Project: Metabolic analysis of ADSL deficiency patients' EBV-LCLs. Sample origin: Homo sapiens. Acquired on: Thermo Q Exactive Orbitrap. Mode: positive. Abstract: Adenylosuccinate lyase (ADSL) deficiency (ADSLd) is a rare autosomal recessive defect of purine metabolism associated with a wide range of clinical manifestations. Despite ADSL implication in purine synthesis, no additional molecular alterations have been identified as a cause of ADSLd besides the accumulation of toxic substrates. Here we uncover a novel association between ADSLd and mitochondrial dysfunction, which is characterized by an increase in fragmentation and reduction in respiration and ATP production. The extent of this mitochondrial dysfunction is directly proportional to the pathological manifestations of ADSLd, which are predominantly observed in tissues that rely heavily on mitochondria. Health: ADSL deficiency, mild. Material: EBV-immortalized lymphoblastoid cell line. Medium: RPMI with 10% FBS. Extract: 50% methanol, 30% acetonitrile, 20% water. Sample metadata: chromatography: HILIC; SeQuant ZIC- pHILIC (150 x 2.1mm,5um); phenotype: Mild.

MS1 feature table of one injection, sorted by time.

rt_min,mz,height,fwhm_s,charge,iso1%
14.79,238.898,1.7e5,174,-,-
14.81,186.912,2.8e5,178,-,-
14.81,830.588,9.4e4,15,-,-
14.83,322.077,3.6e5,10,-,-
14.85,212.080,9.6e4,15,-,-
14.89,212.064,9.0e4,37,-,-
14.91,178.107,8.5e4,192,-,-
14.93,175.108,8.6e4,47,-,-
14.96,621.820,1.0e5,10,-,-
14.96,214.107,8.9e4,215,-,-
14.98,200.128,1.2e5,346,-,-
14.98,242.113,1.0e5,11,-,-
14.98,243.134,7.9e4,34,-,-
15.00,523.997,7.8e4,43,-,-
15.08,260.880,1.3e5,178,-,-
15.08,712.505,8.1e4,15,-,-
15.15,193.095,1.7e5,114,-,-
15.17,269.111,8.0e4,62,-,-
15.23,98.984,3.8e5,6,-,-
15.23,239.932,1.5e5,178,-,-
15.23,216.123,1.3e5,393,-,-
15.23,335.158,9.1e4,119,-,-
15.25,621.694,1.5e5,33,-,-
15.25,476.306,1.4e5,372,-,-
15.25,184.133,8.1e4,142,-,-
15.27,250.051,6.2e5,114,-,-
15.27,408.368,8.0e4,70,-,-
15.30,212.106,1.8e5,53,-,-
15.32,98.984,4.1e5,18,-,-
15.32,158.173,1.4e5,98,-,-
15.32,212.064,9.2e4,10,-,-
15.34,244.079,8.0e4,53,-,-
15.34,169.086,7.9e4,245,-,-
15.36,130.086,5.9e5,18,-,-
15.36,358.200,1.0e5,13,-,-
15.38,226.068,1.5e5,129,-,-
15.38,228.084,1.2e5,127,-,-
15.40,712.361,1.0e5,11,-,-
15.40,187.097,7.9e4,89,-,-
15.42,176.092,1.9e5,324,-,-
15.42,152.071,1.6e5,393,-,-
15.42,225.123,8.7e4,315,-,-
15.42,168.102,8.2e4,19,-,-
15.44,158.081,2.3e5,392,-,-
15.44,127.050,2.2e5,390,-,-
15.44,405.199,2.2e5,146,-,-
15.44,170.081,2.0e5,368,-,-
15.44,139.050,1.5e5,41,-,-
15.44,186.113,1.3e5,332,-,-
15.44,212.081,9.5e4,8,-,-
15.47,217.950,1.5e5,208,-,-
15.47,222.921,8.4e4,144,-,-
15.49,154.044,8.3e4,141,-,-
15.55,188.176,2.4e5,121,-,-
15.57,215.164,7.8e4,71,-,-
15.61,101.060,1.5e5,410,-,-
15.61,128.082,9.2e4,219,-,-
15.66,172.097,2.4e5,346,-,-
15.66,141.051,1.9e5,231,-,-
15.66,156.102,1.4e5,338,-,-
15.72,175.110,5.2e5,14,-,-
15.72,252.163,1.8e5,10,-,-
15.72,167.082,1.4e5,145,-,-
15.72,180.102,1.1e5,318,-,-
15.72,124.041,8.6e4,79,-,-
15.74,98.984,4.2e5,13,-,-
15.74,170.118,1.6e5,337,-,-
15.74,168.123,1.4e5,293,-,-
15.74,70.064,1.1e5,19,-,-
15.74,165.068,1.0e5,150,-,-
15.74,241.144,8.3e4,168,-,-
15.76,276.196,3.2e5,386,-,-
15.76,166.064,1.3e5,205,-,-
15.76,219.083,1.2e5,10,-,-
15.76,191.128,1.1e5,338,-,-
15.78,130.098,7.3e5,14,-,-
15.78,197.101,3.2e5,15,-,-
15.78,368.196,2.2e5,13,-,-
15.78,120.102,2.1e5,233,-,-
15.78,349.230,1.3e5,9,-,-
15.78,140.021,1.3e5,233,-,-
15.78,117.091,9.0e4,260,-,-
15.78,157.108,8.7e4,27,-,-
15.80,158.092,4.2e5,18,-,-
15.80,146.081,2.1e5,392,-,-
15.80,197.117,1.4e5,279,-,-
15.80,217.118,1.3e5,315,-,-
15.80,158.165,9.8e4,124,-,-
15.80,828.756,8.7e4,34,-,-
15.80,208.118,8.6e4,55,-,-
15.80,150.128,8.4e4,66,-,-
15.82,175.111,6.2e5,15,-,-
15.82,103.087,8.0e4,177,-,-
15.85,212.087,1.6e5,15,-,-
15.85,145.108,1.6e5,19,-,-
15.85,177.119,9.7e4,13,-,-
15.85,182.081,8.7e4,17,-,-
15.87,175.129,3.5e5,15,-,-
15.87,212.085,2.1e5,141,-,-
15.87,127.098,2.1e5,24,-,-
15.87,320.243,1.6e5,306,-,-
15.87,139.050,1.4e5,22,-,-
15.87,225.148,9.5e4,282,-,-
15.89,98.984,4.5e5,24,-,-
15.89,175.097,3.0e5,13,-,-
15.89,332.999,2.6e5,282,-,-
15.89,332.005,2.2e5,297,-,-
15.89,168.066,9.4e4,111,-,-
15.89,175.133,7.9e4,6,-,-
15.91,202.107,1.9e5,329,-,-
15.91,212.103,1.5e5,41,-,-
15.91,536.165,1.4e5,42,-,-
15.91,712.076,1.1e5,11,-,-
15.91,257.933,1.0e5,13,-,-
15.91,212.110,9.5e4,41,-,-
15.93,183.113,7.8e4,79,-,-
15.95,360.047,1.4e5,231,-,-
15.95,358.050,1.4e5,259,-,-
15.95,115.095,1.0e5,169,-,-
15.99,621.443,2.3e5,10,-,-
15.99,168.102,8.1e4,19,-,-
16.02,172.133,9.6e4,273,-,-
16.06,189.135,4.8e5,13,-,-
16.06,188.128,1.0e5,377,-,-
16.06,124.041,8.3e4,79,-,-
16.10,828.757,9.3e4,18,-,-
16.12,212.106,1.9e5,42,-,-
16.12,215.023,9.6e4,374,-,-
16.17,212.087,1.3e5,10,-,-
16.17,182.081,9.7e4,95,-,-
16.23,100.039,1.1e5,326,-,-
16.29,337.899,1.2e5,18,-,-
16.34,109.076,1.0e5,112,-,-
16.38,218.186,8.7e5,47,1,14
16.38,153.091,1.0e5,284,-,-
16.38,212.109,7.9e4,29,-,-
16.40,174.992,1.4e5,246,-,-
16.40,709.648,1.0e5,18,-,-
16.42,712.218,8.2e4,10,-,-
16.44,329.013,1.0e5,12,-,-
16.44,280.164,9.2e4,145,-,-
16.46,228.084,1.4e5,117,-,-
16.48,98.984,3.8e5,8,-,-
16.51,109.101,8.7e4,182,-,-
16.55,140.070,1.1e5,12,-,-
16.55,374.857,8.3e4,27,-,-
16.55,182.118,7.8e4,245,-,-
16.59,143.107,9.3e4,247,-,-
16.59,251.164,8.6e4,283,-,-
16.61,183.102,1.2e5,360,-,-
16.63,98.984,3.7e5,8,-,-
16.63,621.569,9.3e4,37,-,-
16.65,710.506,8.4e4,24,-,-
16.68,348.028,1.5e5,190,-,-
16.72,98.984,3.8e5,13,-,-
16.76,139.050,1.4e5,89,-,-
16.78,193.095,1.4e5,96,-,-
16.78,267.159,9.3e4,124,-,-
16.80,242.158,9.1e4,256,-,-
16.80,269.111,8.0e4,117,-,-
16.83,275.258,8.6e4,130,-,-
16.85,226.068,1.3e5,127,-,-
16.85,318.264,9.3e4,246,-,-
16.85,254.994,8.1e4,153,-,-
16.85,168.066,8.0e4,20,-,-
16.85,128.107,8.0e4,20,-,-
16.87,157.028,1.9e5,221,-,-
16.87,212.106,1.8e5,66,-,-
16.89,236.113,1.4e5,305,-,-
16.89,709.647,1.1e5,14,-,-
16.89,155.107,8.8e4,274,-,-
16.93,279.159,4.1e5,402,-,-
16.93,98.984,4.0e5,5,-,-
16.95,250.051,5.7e5,106,-,-
16.95,111.044,1.4e5,327,-,-
16.95,112.120,1.1e5,281,-,-
17.00,140.071,9.9e4,19,-,-
17.04,89.060,8.3e4,89,-,-
17.06,98.984,4.0e5,9,-,-
17.06,85.051,1.0e5,129,-,-
17.08,212.128,1.5e5,22,-,-
17.08,212.063,1.1e5,22,-,-
17.10,828.590,1.1e5,43,-,-
17.12,180.044,8.0e5,292,1,9
17.14,98.984,4.2e5,9,-,-
17.14,520.332,9.1e4,282,-,-
17.23,220.118,9.8e4,350,-,-
17.23,164.981,8.5e4,144,-,-
17.25,218.110,1.5e5,86,-,-
17.25,124.041,9.3e4,47,-,-
17.31,140.071,8.6e4,39,-,-
17.33,164.067,7.5e5,270,-,-
17.33,173.092,2.0e5,391,-,-
17.33,130.966,9.0e4,148,-,-
17.35,621.318,1.2e5,19,-,-
17.44,621.443,1.1e5,28,-,-
17.46,306.254,9.2e4,125,-,-
17.53,125.038,1.1e5,217,-,-
17.55,123.040,6.8e5,260,-,-
17.55,97.991,6.6e5,296,-,-
17.55,146.165,6.0e5,252,-,-
17.55,149.023,4.3e5,400,-,-
17.55,160.181,2.2e5,244,-,-
17.55,162.984,1.4e5,289,-,-
17.55,177.055,1.4e5,278,-,-
17.55,181.122,9.2e4,277,-,-
17.57,173.081,1.1e5,28,-,-
17.59,143.040,1.9e5,125,-,-
17.63,828.589,9.6e4,10,-,-
17.63,212.063,7.8e4,15,-,-
17.67,167.082,8.0e4,25,-,-
17.72,212.087,1.0e5,6,-,-
17.76,126.055,1.5e5,14,-,-
17.78,179.010,9.3e4,41,-,-
17.82,212.127,8.5e4,10,-,-
17.86,98.984,3.4e5,13,-,-
17.88,137.984,4.0e5,30,-,-
17.90,140.971,2.2e5,32,-,-
17.90,96.957,1.7e5,18,-,-
17.90,201.109,1.4e5,10,-,-
17.90,120.972,1.3e5,15,-,-
17.90,122.006,9.0e4,49,-,-
17.93,162.929,3.4e5,29,-,-
17.93,203.956,3.0e5,32,-,-
17.93,136.950,2.7e5,30,-,-
17.95,215.125,5.0e5,34,-,-
17.95,173.078,2.4e5,32,-,-
17.95,213.109,1.1e5,32,-,-
17.95,154.947,8.5e4,23,-,-
17.97,128.967,5.9e5,4,-,-
17.97,166.975,2.0e5,19,-,-
17.97,168.938,1.8e5,8,-,-
17.99,128.993,2.8e5,10,-,-
17.99,152.948,1.6e5,13,-,-
17.99,393.209,1.2e5,28,-,-
17.99,350.230,9.5e4,13,-,-
18.01,212.033,8.5e5,20,1,6
18.01,186.944,2.9e5,24,-,-
18.01,186.912,2.3e5,25,-,-
18.01,226.936,2.1e5,23,-,-
18.01,252.025,1.8e5,19,-,-
18.01,374.857,1.7e5,20,-,-
18.01,253.059,1.6e5,18,-,-
18.01,266.897,1.4e5,21,-,-
18.01,234.898,8.9e4,4,-,-
18.03,202.921,7.9e5,28,-,-
18.03,128.969,7.1e5,20,-,-
18.03,239.089,4.0e5,32,-,-
18.03,274.904,3.9e5,8,-,-
18.03,128.963,2.7e5,18,-,-
18.03,256.059,2.2e5,19,-,-
18.03,274.895,1.7e5,14,-,-
18.03,242.914,1.6e5,24,-,-
18.03,381.877,1.6e5,11,-,-
18.03,296.051,1.2e5,21,-,-
18.03,484.895,1.0e5,21,-,-
18.05,420.867,4.2e5,13,-,-
18.05,186.957,3.7e5,16,-,-
18.05,128.943,3.6e5,9,-,-
18.05,128.945,3.5e5,15,-,-
18.05,128.965,3.5e5,9,-,-
18.05,128.912,3.2e5,10,-,-
18.05,226.904,2.6e5,21,-,-
18.05,842.803,2.3e5,9,-,-
18.05,180.964,1.9e5,25,-,-
18.05,747.829,1.7e5,9,-,-
18.05,168.922,1.7e5,11,-,-
18.05,106.046,1.4e5,11,-,-
18.05,621.855,1.3e5,9,-,-
18.05,414.850,1.2e5,14,-,-
18.05,780.801,1.1e5,6,-,-
18.05,190.954,1.1e5,19,-,-
18.05,257.136,1.1e5,11,-,-
18.05,169.006,1.0e5,9,-,-
18.05,168.966,1.0e5,8,-,-
18.07,778.829,8.9e5,13,1,16
18.07,530.829,7.0e5,14,-,-
18.07,676.811,6.8e5,14,-,-
18.07,738.811,6.2e5,13,-,-
18.07,822.794,5.2e5,11,1,9
18.07,698.792,4.6e5,14,-,-
18.07,636.793,4.4e5,13,-,-
18.07,674.837,3.6e5,8,-,-
18.07,102.974,3.2e5,15,-,-
18.07,758.820,3.1e5,11,-,-
18.07,398.885,2.9e5,13,-,-
18.07,350.987,2.5e5,32,-,-
18.07,811.802,2.3e5,13,-,-
18.07,720.773,2.3e5,11,-,-
18.07,663.847,1.9e5,10,-,-
18.07,305.157,1.9e5,16,-,-
18.07,804.756,1.8e5,10,-,-
18.07,853.791,1.5e5,9,-,-
18.07,171.099,1.3e5,22,-,-
18.07,292.921,1.1e5,14,-,-
18.07,352.984,1.1e5,15,-,-
18.07,199.094,1.1e5,5,-,-
18.07,864.781,1.1e5,5,-,-
18.07,248.931,9.8e4,11,-,-
18.09,884.794,6.7e5,11,1,13
18.09,354.895,5.5e5,13,-,-
18.09,104.008,5.0e5,14,-,-
18.09,592.802,3.9e5,10,-,-
18.09,308.886,3.0e5,20,-,-
18.09,782.774,2.9e5,13,-,-
18.09,658.774,2.8e5,11,-,-
18.09,760.793,2.7e5,13,-,-
18.09,140.068,2.5e5,16,-,-
18.09,705.837,2.3e5,8,-,-
18.09,727.820,1.8e5,11,-,-
18.09,769.811,1.7e5,8,-,-
18.09,685.828,1.7e5,9,-,-
18.09,831.811,1.4e5,9,-,-
18.09,302.905,1.3e5,11,-,-
18.09,301.141,1.2e5,11,-,-
18.09,844.773,1.2e5,6,-,-
18.09,601.846,1.1e5,13,-,-
18.12,209.972,7.3e5,16,-,-
18.12,147.998,6.4e5,19,-,-
18.12,614.810,5.4e5,13,-,-
18.12,268.893,4.8e5,23,-,-
18.12,862.812,4.6e5,11,-,-
18.12,185.115,4.6e5,19,-,-
18.12,157.083,3.9e5,19,-,-
18.12,78.956,3.6e5,5,-,-
18.12,348.990,2.8e5,32,-,-
18.12,229.141,1.7e5,25,-,-
18.12,142.967,1.4e5,11,-,-
18.12,789.819,1.4e5,11,-,-
18.12,331.209,8.3e4,24,-,-
18.14,128.992,3.7e5,8,-,-
18.14,273.167,3.0e5,37,-,-
18.14,670.803,2.6e5,10,-,-
18.14,128.936,2.6e5,23,-,-
18.14,349.183,1.6e5,10,-,-
18.14,590.856,1.6e5,10,-,-
18.14,253.962,1.5e5,14,-,-
18.14,236.933,1.4e5,11,-,-
18.14,665.819,1.3e5,5,-,-
18.14,696.820,1.2e5,9,-,-
18.14,261.131,1.1e5,37,-,-
18.14,739.813,9.1e4,11,-,-
18.16,128.960,6.6e5,18,-,-
18.16,168.954,2.5e5,13,-,-
18.16,816.785,2.0e5,9,-,-
18.16,227.125,1.8e5,13,-,-
18.16,502.812,1.5e5,10,-,-
18.16,801.814,1.4e5,14,-,-
18.16,358.880,1.2e5,16,-,-
18.16,117.139,1.0e5,10,-,-
18.16,312.907,1.0e5,18,-,-
18.18,648.821,4.1e5,9,-,-
18.18,98.984,2.5e5,8,-,-
18.18,586.821,2.2e5,11,-,-
18.18,292.908,1.4e5,23,-,-
18.18,243.120,1.2e5,13,-,-
18.18,568.784,1.1e5,9,-,-
18.18,692.783,1.1e5,10,-,-
18.18,754.784,9.8e4,13,-,-
18.20,396.848,5.5e5,10,-,-
18.20,564.839,4.7e5,10,-,-
18.20,502.839,4.1e5,10,-,-
18.20,128.970,3.0e5,8,-,-
18.20,128.915,2.6e5,8,-,-
18.20,524.820,1.6e5,9,-,-
18.20,794.802,1.4e5,10,-,-
18.20,206.943,1.1e5,15,-,-
18.20,177.976,9.7e4,6,-,-
18.22,356.856,9.1e5,10,-,-
18.22,542.857,7.3e5,10,1,5
18.22,418.856,6.7e5,10,-,-
18.22,224.912,6.1e5,11,-,-
18.22,480.857,6.0e5,10,-,-
18.22,626.839,3.3e5,9,-,-
18.22,440.839,3.2e5,11,-,-
18.22,462.820,2.9e5,10,-,-
18.22,732.803,2.7e5,10,-,-
18.22,458.875,2.4e5,11,-,-
18.22,710.821,2.0e5,11,-,-
18.22,228.007,2.0e5,13,-,-
18.22,330.876,1.6e5,10,-,-
18.22,336.871,1.4e5,10,-,-
18.22,608.801,1.1e5,8,-,-
18.22,546.802,1.0e5,5,-,-
18.22,630.784,9.8e4,5,-,-
18.24,228.910,7.1e5,11,-,-
18.24,374.892,2.3e5,13,-,-
18.24,292.882,1.8e5,9,-,-
18.24,518.813,1.0e5,6,-,-
18.26,372.829,3.5e5,9,-,-
18.26,412.822,1.9e5,8,-,-
18.26,580.813,1.4e5,9,-,-
18.26,84.911,1.0e5,10,-,-
18.26,642.813,9.7e4,6,-,-
18.26,664.795,9.2e4,6,-,-
18.26,602.795,9.1e4,6,-,-
18.26,478.794,8.8e4,10,-,-
18.28,306.858,8.0e5,9,-,-
18.28,350.848,5.9e5,10,-,-
18.28,122.946,4.3e5,15,-,-
